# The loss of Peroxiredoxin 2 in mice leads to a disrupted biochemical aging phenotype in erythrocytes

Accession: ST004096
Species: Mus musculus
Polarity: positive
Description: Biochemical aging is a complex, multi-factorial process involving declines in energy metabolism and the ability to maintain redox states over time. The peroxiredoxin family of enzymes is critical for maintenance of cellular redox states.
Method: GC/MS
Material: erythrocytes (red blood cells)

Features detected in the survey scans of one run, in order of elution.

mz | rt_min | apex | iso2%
251.8 | 3.03 | 1.7e5 | -
203.0 | 3.05 | 2.2e5 | -
212.3 | 3.05 | 9.5e4 | -
201.0 | 3.05 | 8.1e4 | -
209.1 | 3.05 | 1.4e5 | -
203.6 | 3.05 | 1.0e5 | -
206.6 | 3.06 | 1.6e5 | -
241.1 | 3.08 | 9.0e4 | -
177.2 | 3.08 | 7.7e4 | -
177.0 | 3.10 | 9.8e4 | -
127.4 | 3.10 | 7.5e4 | -
166.0 | 3.10 | 2.6e5 | -
129.3 | 3.10 | 2.2e5 | -
129.0 | 3.11 | 1.9e5 | -
128.0 | 3.11 | 1.6e5 | -
158.1 | 3.11 | 1.0e5 | -
91.1 | 3.11 | 8.3e4 | -
159.2 | 3.11 | 2.4e5 | -
128.5 | 3.11 | 2.0e5 | -
152.1 | 3.14 | 3.3e5 | -
152.7 | 3.14 | 2.4e5 | -
242.9 | 3.14 | 9.4e4 | -
256.1 | 3.14 | 7.7e4 | -
136.9 | 3.14 | 7.1e4 | -
131.8 | 3.14 | 7.0e4 | -
206.6 | 3.14 | 2.1e5 | -
99.1 | 3.15 | 1.3e5 | -
280.6 | 3.15 | 9.7e4 | -
68.2 | 3.15 | 8.1e4 | -
282.1 | 3.17 | 9.7e4 | -
98.0 | 3.17 | 1.3e5 | -
145.1 | 3.17 | 2.9e5 | -
151.1 | 3.17 | 2.8e5 | -
137.0 | 3.17 | 2.4e5 | -
132.1 | 3.17 | 1.5e5 | -
51.1 | 3.17 | 1.4e5 | -
64.9 | 3.17 | 1.2e5 | -
180.2 | 3.17 | 1.2e5 | -
144.0 | 3.17 | 1.0e5 | -
93.1 | 3.18 | 3.1e5 | -
